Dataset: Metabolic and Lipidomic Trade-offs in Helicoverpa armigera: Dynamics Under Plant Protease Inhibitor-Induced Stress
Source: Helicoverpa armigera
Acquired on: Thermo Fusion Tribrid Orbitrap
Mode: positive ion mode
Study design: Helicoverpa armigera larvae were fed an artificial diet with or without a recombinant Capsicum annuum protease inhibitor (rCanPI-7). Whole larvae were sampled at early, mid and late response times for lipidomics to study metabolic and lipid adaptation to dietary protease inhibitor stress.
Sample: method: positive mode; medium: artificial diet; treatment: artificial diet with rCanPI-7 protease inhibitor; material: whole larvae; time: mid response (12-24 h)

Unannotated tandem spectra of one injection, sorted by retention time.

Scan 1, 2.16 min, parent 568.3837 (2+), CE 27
"peak_mz","int"
"85.101","154"
"87.044","356"
"89.059","999"
"121.064","248"
"133.085","945"
"148.839","170"
"165.090","174"
"173.499","264"
"177.111","478"
"199.124","162"
"221.136","187"
"247.204","229"
"291.230","404"
"337.273","125"

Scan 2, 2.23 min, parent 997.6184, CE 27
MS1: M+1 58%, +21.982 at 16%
"peak_mz","int"
"184.072","999"
"502.326","36"
"520.336","141"

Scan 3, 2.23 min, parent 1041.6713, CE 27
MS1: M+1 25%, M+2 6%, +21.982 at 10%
"peak_mz","int"
"184.072","999"
"185.076","178"
"186.076","52"
"520.336","55"
"521.340","85"
"522.342","53"

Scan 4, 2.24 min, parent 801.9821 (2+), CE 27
"peak_mz","int"
"86.096","78"
"146.981","294"
"337.271","106"
"359.254","59"
"483.245","788"
"484.249","86"
"542.318","999"
"543.321","140"

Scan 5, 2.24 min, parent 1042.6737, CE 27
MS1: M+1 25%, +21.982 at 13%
"peak_mz","int"
"86.096","33"
"184.072","999"
"185.076","236"
"186.076","129"
"520.337","35"
"521.340","71"
"522.342","67"
"523.345","33"

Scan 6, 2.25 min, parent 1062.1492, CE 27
"peak_mz","int"
"86.096","101"
"146.981","399"
"337.271","128"
"359.253","73"
"483.245","999"
"484.248","96"
"542.318","926"
"543.321","98"

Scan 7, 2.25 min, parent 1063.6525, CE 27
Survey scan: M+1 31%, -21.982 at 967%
"peak_mz","int"
"86.096","205"
"146.981","815"
"148.985","57"
"184.072","111"
"337.271","158"
"338.274","114"
"359.252","87"
"360.256","72"
"483.245","899"
"484.248","999"
"485.250","447"
"542.318","647"
"543.321","935"
"544.324","516"

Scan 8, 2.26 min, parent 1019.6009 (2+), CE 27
"peak_mz","int"
"86.096","31"
"146.981","91"
"184.072","55"
"483.245","533"
"542.318","999"

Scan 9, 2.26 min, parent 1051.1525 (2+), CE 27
"peak_mz","int"
"86.096","73"
"104.106","245"
"146.981","64"
"184.072","999"
"198.088","137"
"337.271","72"
"483.245","335"
"502.325","72"
"520.336","341"
"521.339","73"
"542.318","668"
"543.322","121"
"790.984","82"
"1051.150","77"

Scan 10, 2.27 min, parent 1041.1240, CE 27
"peak_mz","int"
"184.072","999"
"185.075","112"
"520.337","86"
"521.340","87"

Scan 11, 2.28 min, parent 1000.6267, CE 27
"peak_mz","int"
"184.072","999"
"185.076","226"
"186.076","140"
"337.271","35"
"520.335","30"
"521.339","61"
"522.342","63"
"523.345","35"

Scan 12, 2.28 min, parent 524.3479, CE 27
"peak_mz","int"
"184.072","404"
"185.076","282"
"186.076","424"
"187.080","172"
"188.081","45"
"339.287","999"

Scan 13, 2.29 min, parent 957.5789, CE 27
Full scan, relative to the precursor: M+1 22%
"peak_mz","int"
"337.271","999"
"338.275","952"
"339.277","461"

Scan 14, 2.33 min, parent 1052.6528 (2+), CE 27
"peak_mz","int"
"86.096","151"
"104.106","499"
"146.981","207"
"173.501","165"
"184.072","999"
"198.087","171"
"483.245","447"
"484.249","268"
"520.337","180"
"521.340","182"
"542.318","705"
"543.320","395"
"544.324","133"
"792.486","98"

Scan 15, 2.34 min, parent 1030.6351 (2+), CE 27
"peak_mz","int"
"86.096","42"
"104.106","94"
"146.981","74"
"173.498","43"
"184.072","999"
"185.076","61"
"483.245","314"
"484.248","83"
"502.326","45"
"520.336","294"
"521.338","121"
"542.318","579"
"543.321","237"

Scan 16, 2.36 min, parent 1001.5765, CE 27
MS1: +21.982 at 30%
"peak_mz","int"
"184.072","620"
"185.075","78"
"186.076","52"
"337.271","999"
"339.288","49"
"482.321","39"

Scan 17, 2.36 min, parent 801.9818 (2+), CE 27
"peak_mz","int"
"86.096","82"
"146.981","314"
"173.503","30"
"337.272","100"
"359.252","53"
"483.245","904"
"484.247","82"
"542.318","999"
"543.321","144"

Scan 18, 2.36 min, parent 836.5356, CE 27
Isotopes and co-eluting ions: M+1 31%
"peak_mz","int"
"86.096","79"
"146.981","461"
"184.072","69"
"337.271","150"
"359.253","70"
"483.204","31"
"483.245","999"
"542.318","833"

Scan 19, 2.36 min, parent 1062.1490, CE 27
"peak_mz","int"
"86.096","92"
"146.981","384"
"337.271","131"
"359.253","75"
"483.245","999"
"484.248","92"
"542.318","927"
"543.321","100"

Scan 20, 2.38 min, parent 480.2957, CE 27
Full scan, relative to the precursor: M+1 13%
"peak_mz","int"
"81.070","33"
"95.085","37"
"308.293","249"
"337.271","279"
"338.275","207"
"339.278","999"

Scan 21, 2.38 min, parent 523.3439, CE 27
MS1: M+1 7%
"peak_mz","int"
"86.096","33"
"184.072","999"
"185.076","520"
"186.076","650"
"187.080","136"
"505.334","34"

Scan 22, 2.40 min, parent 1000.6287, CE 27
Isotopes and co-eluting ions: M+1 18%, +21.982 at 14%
"peak_mz","int"
"104.106","35"
"184.072","999"
"185.075","239"
"186.076","137"
"337.272","49"
"338.274","31"
"520.336","41"
"521.339","94"
"522.252","33"
"522.342","75"
"523.255","37"
"523.345","35"

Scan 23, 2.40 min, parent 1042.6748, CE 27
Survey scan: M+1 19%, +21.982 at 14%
"peak_mz","int"
"86.096","39"
"104.106","59"
"146.981","38"
"184.072","999"
"185.076","213"
"186.076","121"
"483.244","51"
"484.248","43"
"520.336","45"
"521.339","83"
"522.342","79"
"523.344","38"
"542.317","34"
"543.321","40"

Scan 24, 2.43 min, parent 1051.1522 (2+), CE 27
"peak_mz","int"
"86.096","101"
"104.106","761"
"146.981","99"
"173.501","136"
"184.072","999"
"198.087","156"
"483.245","423"
"502.324","116"
"520.336","544"
"521.340","92"
"542.318","834"
"543.321","141"
"790.983","110"
"1051.147","121"

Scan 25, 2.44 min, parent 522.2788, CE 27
"peak_mz","int"
"104.106","144"
"105.110","46"
"184.072","999"
"185.075","406"
"186.076","280"
"504.332","60"

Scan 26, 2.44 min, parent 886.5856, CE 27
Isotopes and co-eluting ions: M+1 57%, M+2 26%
"peak_mz","int"
"337.271","999"

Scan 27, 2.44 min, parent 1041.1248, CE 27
"peak_mz","int"
"104.106","132"
"184.072","999"
"185.075","105"
"502.326","38"
"503.329","41"
"520.336","174"
"521.340","183"

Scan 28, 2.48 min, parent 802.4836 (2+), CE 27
"peak_mz","int"
"86.096","69"
"104.106","462"
"146.981","197"
"173.499","95"
"337.271","71"
"483.245","904"
"484.248","173"
"542.318","999"
"543.321","244"

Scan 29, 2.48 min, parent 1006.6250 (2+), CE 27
"peak_mz","int"
"86.096","47"
"104.106","472"
"146.981","66"
"173.499","186"
"184.072","985"
"483.245","449"
"484.249","70"
"502.326","116"
"520.336","999"
"542.318","823"
"543.320","130"

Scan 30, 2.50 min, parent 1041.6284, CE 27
"peak_mz","int"
"86.096","42"
"104.106","372"
"105.110","49"
"184.072","999"
"185.076","175"
"186.076","52"
"483.245","134"
"502.325","49"
"503.329","65"
"504.332","35"
"520.336","205"
"521.339","274"
"522.342","172"
"542.318","94"

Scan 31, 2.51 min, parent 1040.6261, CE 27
"peak_mz","int"
"86.096","35"
"104.106","305"
"105.110","30"
"184.072","999"
"185.076","98"
"502.326","71"
"503.329","71"
"520.336","313"
"521.339","304"

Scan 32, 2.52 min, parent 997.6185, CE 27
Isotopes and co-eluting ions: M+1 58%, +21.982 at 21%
"peak_mz","int"
"104.106","288"
"184.072","999"
"502.326","143"
"520.336","577"

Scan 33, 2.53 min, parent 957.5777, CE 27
"peak_mz","int"
"263.235","40"
"306.277","44"
"337.271","999"
"338.275","973"
"339.278","456"
"460.280","56"
"461.282","88"
"462.283","36"
"478.289","40"
"479.293","58"
"480.294","55"

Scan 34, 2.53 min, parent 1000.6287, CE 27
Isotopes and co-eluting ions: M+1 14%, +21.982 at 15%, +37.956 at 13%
"peak_mz","int"
"104.106","387"
"105.110","87"
"184.072","999"
"185.076","272"
"186.076","144"
"461.203","47"
"503.331","64"
"504.334","44"
"520.337","180"
"521.340","270"
"522.253","110"
"522.342","290"
"523.257","107"
"523.345","134"

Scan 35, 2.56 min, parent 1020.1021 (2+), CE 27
"peak_mz","int"
"104.106","292"
"146.981","39"
"184.072","47"
"483.245","465"
"484.248","46"
"520.336","30"
"542.318","999"
"543.321","127"

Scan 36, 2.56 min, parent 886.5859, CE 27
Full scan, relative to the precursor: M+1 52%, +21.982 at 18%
"peak_mz","int"
"306.277","49"
"337.271","999"
"460.280","54"
"478.289","43"
"483.245","43"
"542.319","36"

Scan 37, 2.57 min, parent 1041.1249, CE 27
"peak_mz","int"
"86.096","32"
"104.106","355"
"105.110","34"
"184.072","999"
"185.076","110"
"483.245","48"
"502.326","81"
"503.329","77"
"520.336","329"
"521.340","340"
"542.318","38"

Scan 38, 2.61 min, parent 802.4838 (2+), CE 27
"peak_mz","int"
"86.096","69"
"104.106","574"
"146.981","187"
"173.499","76"
"337.271","52"
"483.245","980"
"484.248","189"
"542.318","999"
"543.321","229"

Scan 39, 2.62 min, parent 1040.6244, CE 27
"peak_mz","int"
"86.096","35"
"104.106","321"
"105.110","33"
"184.072","999"
"185.076","104"
"483.245","47"
"502.326","74"
"503.329","74"
"520.336","306"
"521.339","296"
"542.318","33"

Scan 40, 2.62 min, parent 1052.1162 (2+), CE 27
"peak_mz","int"
"86.096","71"
"104.106","579"
"146.981","124"
"173.498","126"
"184.072","130"
"337.271","37"
"483.245","743"
"484.247","168"
"520.334","82"
"521.339","35"
"542.318","999"
"543.321","224"

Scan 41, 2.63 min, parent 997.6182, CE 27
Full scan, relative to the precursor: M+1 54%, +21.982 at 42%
"peak_mz","int"
"104.106","276"
"184.072","999"
"502.325","121"
"520.336","542"

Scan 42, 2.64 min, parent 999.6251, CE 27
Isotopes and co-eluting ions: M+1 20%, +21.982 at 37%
"peak_mz","int"
"104.106","287"
"105.110","42"
"184.072","999"
"185.076","194"
"186.076","66"
"337.270","57"
"461.201","109"
"502.325","37"
"503.329","64"
"504.332","41"
"520.336","188"
"521.339","270"
"522.253","343"
"522.342","195"

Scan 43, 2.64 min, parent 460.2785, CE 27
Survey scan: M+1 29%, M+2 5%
"peak_mz","int"
"151.043","865"
"182.000","971"
"199.937","999"
"339.881","893"

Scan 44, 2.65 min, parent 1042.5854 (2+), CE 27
"peak_mz","int"
"86.096","75"
"104.106","597"
"146.981","134"
"173.501","70"
"184.072","446"
"185.075","116"
"483.245","682"
"484.248","369"
"520.336","165"
"521.340","262"
"522.342","259"
"523.344","105"
"542.318","999"
"543.321","652"

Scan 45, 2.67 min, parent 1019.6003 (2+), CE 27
"peak_mz","int"
"104.106","235"
"146.981","53"
"184.072","41"
"483.245","515"
"542.318","999"

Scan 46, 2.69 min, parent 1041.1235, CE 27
"peak_mz","int"
"86.096","37"
"104.106","311"
"146.981","35"
"184.072","999"
"185.076","105"
"483.245","147"
"502.325","57"
"503.329","55"
"520.336","274"
"521.339","257"
"542.318","98"

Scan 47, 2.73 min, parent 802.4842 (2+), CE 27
"peak_mz","int"
"86.096","89"
"104.106","461"
"146.981","248"
"173.502","62"
"337.271","69"
"359.254","39"
"483.245","905"
"484.248","202"
"542.318","999"
"543.321","211"

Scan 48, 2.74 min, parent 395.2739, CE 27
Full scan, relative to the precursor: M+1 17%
"peak_mz","int"
"227.199","26"
"228.202","62"
"395.274","999"

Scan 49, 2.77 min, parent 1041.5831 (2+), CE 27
"peak_mz","int"
"86.096","56"
"104.106","288"
"146.981","79"
"173.497","90"
"184.072","398"
"185.075","43"
"483.245","668"
"520.336","197"
"521.340","169"
"522.252","58"
"522.342","110"
"542.318","999"
"543.321","75"
"1041.577","49"

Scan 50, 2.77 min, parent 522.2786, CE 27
"peak_mz","int"
"86.096","31"
"104.106","239"
"105.110","80"
"184.072","999"
"185.076","399"
"186.076","271"
"337.271","42"
"461.201","36"
"504.332","85"

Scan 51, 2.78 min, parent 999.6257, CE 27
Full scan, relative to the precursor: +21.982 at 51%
"peak_mz","int"
"104.106","256"
"148.845","106"
"167.978","56"
"184.072","999"
"185.076","183"
"337.271","98"
"461.202","216"
"483.243","59"
"484.249","52"
"504.332","58"
"520.337","135"
"521.339","211"
"522.253","973"
"522.342","128"

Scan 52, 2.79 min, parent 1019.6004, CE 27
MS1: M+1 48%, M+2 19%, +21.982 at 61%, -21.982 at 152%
"peak_mz","int"
"86.096","48"
"104.106","284"
"146.981","225"
"184.072","37"
"337.271","87"
"359.252","44"
"483.245","999"
"542.318","679"

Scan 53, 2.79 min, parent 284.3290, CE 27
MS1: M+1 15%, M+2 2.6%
"peak_mz","int"
"284.292","8"
"284.329","999"

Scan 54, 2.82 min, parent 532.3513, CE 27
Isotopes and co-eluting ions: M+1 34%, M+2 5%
"peak_mz","int"
"319.106","53"
"375.169","999"
"431.232","633"
"487.294","278"
"532.352","103"

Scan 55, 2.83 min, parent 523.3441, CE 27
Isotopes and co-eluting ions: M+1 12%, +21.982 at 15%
"peak_mz","int"
"86.096","49"
"104.106","290"
"105.110","127"
"167.979","45"
"184.072","999"
"185.076","540"
"186.076","619"
"187.080","141"
"338.275","114"
"462.204","119"
"505.334","102"
"523.343","136"

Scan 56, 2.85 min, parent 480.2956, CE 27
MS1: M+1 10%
"peak_mz","int"
"81.069","32"
"95.085","45"
"308.293","330"
"337.271","276"
"338.275","205"
"339.277","999"

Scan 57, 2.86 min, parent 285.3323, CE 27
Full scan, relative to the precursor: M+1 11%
"peak_mz","int"
"285.297","9"
"285.306","21"
"285.332","999"

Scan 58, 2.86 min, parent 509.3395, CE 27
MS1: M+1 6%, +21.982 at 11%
"peak_mz","int"
"104.106","332"
"105.110","77"
"184.072","999"
"185.076","220"
"453.213","35"
"491.329","97"
"509.339","121"

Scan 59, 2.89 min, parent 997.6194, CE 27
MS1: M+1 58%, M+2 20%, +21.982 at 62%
"peak_mz","int"
"104.106","242"
"146.981","36"
"184.072","999"
"459.245","41"
"460.249","32"
"502.324","87"
"518.319","43"
"520.336","401"

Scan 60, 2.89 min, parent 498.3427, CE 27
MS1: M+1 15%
"peak_mz","int"
"184.072","999"
"185.076","425"
"186.076","318"

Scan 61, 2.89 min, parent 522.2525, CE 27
"peak_mz","int"
"86.096","32"
"104.106","248"
"105.110","79"
"184.072","999"
"185.076","410"
"186.076","272"
"337.271","67"
"461.201","46"
"504.332","82"
"522.253","53"

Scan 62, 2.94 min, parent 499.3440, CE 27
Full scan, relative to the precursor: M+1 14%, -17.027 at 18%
"peak_mz","int"
"86.096","31"
"184.072","999"
"185.076","569"
"186.076","707"
"187.080","182"

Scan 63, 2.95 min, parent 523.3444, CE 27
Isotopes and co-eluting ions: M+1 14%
"peak_mz","int"
"86.096","37"
"104.106","294"
"105.110","140"
"167.979","33"
"184.072","999"
"185.076","492"
"186.076","594"
"187.080","120"
"338.275","154"
"462.204","92"
"505.335","111"
"523.343","182"

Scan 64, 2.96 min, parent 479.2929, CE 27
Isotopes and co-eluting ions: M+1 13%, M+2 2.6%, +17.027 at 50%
"peak_mz","int"
"95.085","34"
"307.280","37"
"337.271","122"
"338.275","999"

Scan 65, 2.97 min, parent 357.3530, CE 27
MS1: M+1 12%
"peak_mz","int"
"88.075","11"
"106.086","15"
"339.343","35"
"357.353","999"

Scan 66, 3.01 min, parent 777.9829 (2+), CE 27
"peak_mz","int"
"86.096","107"
"104.106","205"
"146.981","323"
"173.500","188"
"313.271","136"
"407.055","34"
"459.245","687"
"460.249","72"
"483.244","323"
"518.318","999"
"519.322","134"
"542.318","410"
"583.362","36"
"629.125","39"

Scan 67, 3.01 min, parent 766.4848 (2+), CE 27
"peak_mz","int"
"86.096","56"
"104.106","32"
"146.981","251"
"173.501","123"
"313.271","113"
"459.245","718"
"460.249","127"
"518.318","999"
"519.322","200"

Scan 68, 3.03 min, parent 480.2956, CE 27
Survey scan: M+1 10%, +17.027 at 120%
"peak_mz","int"
"81.069","31"
"95.085","47"
"265.241","34"
"308.293","465"
"337.271","263"
"338.275","175"
"339.277","999"

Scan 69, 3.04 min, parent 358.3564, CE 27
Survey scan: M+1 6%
"peak_mz","int"
"88.075","11"
"106.086","11"
"340.345","33"
"358.356","999"

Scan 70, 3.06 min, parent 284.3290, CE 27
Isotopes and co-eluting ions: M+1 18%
"peak_mz","int"
"284.292","8"
"284.329","999"

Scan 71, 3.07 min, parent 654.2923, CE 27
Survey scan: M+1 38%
"peak_mz","int"
"86.096","88"
"146.981","518"
"184.072","41"
"259.792","32"
"313.271","229"
"459.208","62"
"459.245","999"
"518.318","836"

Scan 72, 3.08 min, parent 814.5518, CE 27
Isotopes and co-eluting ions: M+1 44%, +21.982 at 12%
"peak_mz","int"
"86.096","88"
"146.981","368"
"313.271","170"
"459.245","999"
"518.318","882"

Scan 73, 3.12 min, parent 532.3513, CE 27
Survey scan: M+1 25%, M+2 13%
"peak_mz","int"
"133.100","81"
"319.106","51"
"375.169","999"
"431.231","630"
"487.294","231"
"532.351","99"

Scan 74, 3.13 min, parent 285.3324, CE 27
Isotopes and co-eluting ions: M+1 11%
"peak_mz","int"
"133.044","8"
"173.494","22"
"173.504","57"
"205.766","9"
"285.332","999"

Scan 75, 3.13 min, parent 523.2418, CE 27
"peak_mz","int"
"104.106","35"
"184.072","999"
"185.076","268"
"186.076","52"

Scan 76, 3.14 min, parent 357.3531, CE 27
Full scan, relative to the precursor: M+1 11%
"peak_mz","int"
"88.075","13"
"106.086","16"
"339.343","35"
"357.353","999"

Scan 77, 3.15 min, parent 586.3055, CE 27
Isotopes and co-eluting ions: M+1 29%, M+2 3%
"peak_mz","int"
"86.096","92"
"146.981","451"
"313.271","220"
"459.245","999"
"518.318","744"

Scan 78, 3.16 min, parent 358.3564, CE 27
"peak_mz","int"
"88.075","8"
"106.085","10"
"340.346","38"
"358.356","999"

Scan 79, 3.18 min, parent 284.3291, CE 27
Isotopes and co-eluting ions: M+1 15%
"peak_mz","int"
"173.499","13"
"284.329","999"

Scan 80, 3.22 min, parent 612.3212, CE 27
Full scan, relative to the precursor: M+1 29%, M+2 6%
"peak_mz","int"
"86.096","101"
"146.981","504"
"339.287","233"
"361.269","37"
"485.260","999"
"544.333","695"

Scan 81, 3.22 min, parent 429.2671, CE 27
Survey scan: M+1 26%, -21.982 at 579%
"peak_mz","int"
"82.944","11"
"150.905","13"
"156.050","13"
"173.028","15"
"290.740","14"
"359.026","30"
"398.149","12"
"407.890","16"
"407.929","14"
"411.256","24"
"412.239","17"
"429.267","999"

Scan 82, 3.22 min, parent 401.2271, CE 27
"peak_mz","int"
"85.028","999"
"86.031","203"
"144.101","37"
"240.239","41"
"339.343","44"
"342.270","157"
"401.227","84"

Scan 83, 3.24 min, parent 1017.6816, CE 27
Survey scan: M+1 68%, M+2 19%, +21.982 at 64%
"peak_mz","int"
"104.106","110"
"184.072","999"
"478.326","50"
"496.336","224"
"522.352","110"

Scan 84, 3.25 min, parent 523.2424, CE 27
"peak_mz","int"
"184.073","999"
"185.075","246"

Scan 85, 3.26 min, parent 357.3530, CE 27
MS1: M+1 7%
"peak_mz","int"
"88.075","13"
"106.086","17"
"339.343","38"
"357.353","999"

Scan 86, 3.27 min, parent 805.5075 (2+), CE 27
"peak_mz","int"
"86.096","74"
"146.981","301"
"339.287","108"
"485.260","777"
"486.264","145"
"544.333","999"
"545.337","227"

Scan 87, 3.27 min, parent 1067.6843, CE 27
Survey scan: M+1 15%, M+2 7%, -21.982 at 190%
"peak_mz","int"
"86.096","201"
"104.107","44"
"146.981","768"
"147.984","46"
"148.984","40"
"339.287","143"
"340.290","141"
"341.293","50"
"485.260","898"
"486.264","999"
"487.266","513"
"544.334","778"
"545.337","955"
"546.340","564"

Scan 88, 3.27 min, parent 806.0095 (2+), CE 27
"peak_mz","int"
"86.096","107"
"146.981","381"
"339.287","111"
"340.290","49"
"485.260","777"
"486.264","408"
"487.267","54"
"544.334","999"
"545.337","605"
"546.340","83"

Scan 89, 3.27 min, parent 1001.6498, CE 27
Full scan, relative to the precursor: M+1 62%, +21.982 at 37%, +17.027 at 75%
"peak_mz","int"
"184.072","999"
"504.342","35"
"522.352","145"

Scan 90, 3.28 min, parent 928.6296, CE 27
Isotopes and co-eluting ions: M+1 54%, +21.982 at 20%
"peak_mz","int"
"86.096","66"
"146.981","393"
"339.287","165"
"485.260","999"
"544.334","878"

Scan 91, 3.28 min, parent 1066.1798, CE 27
"peak_mz","int"
"86.096","95"
"146.981","358"
"339.287","135"
"485.261","999"
"486.264","103"
"544.334","997"
"545.337","122"
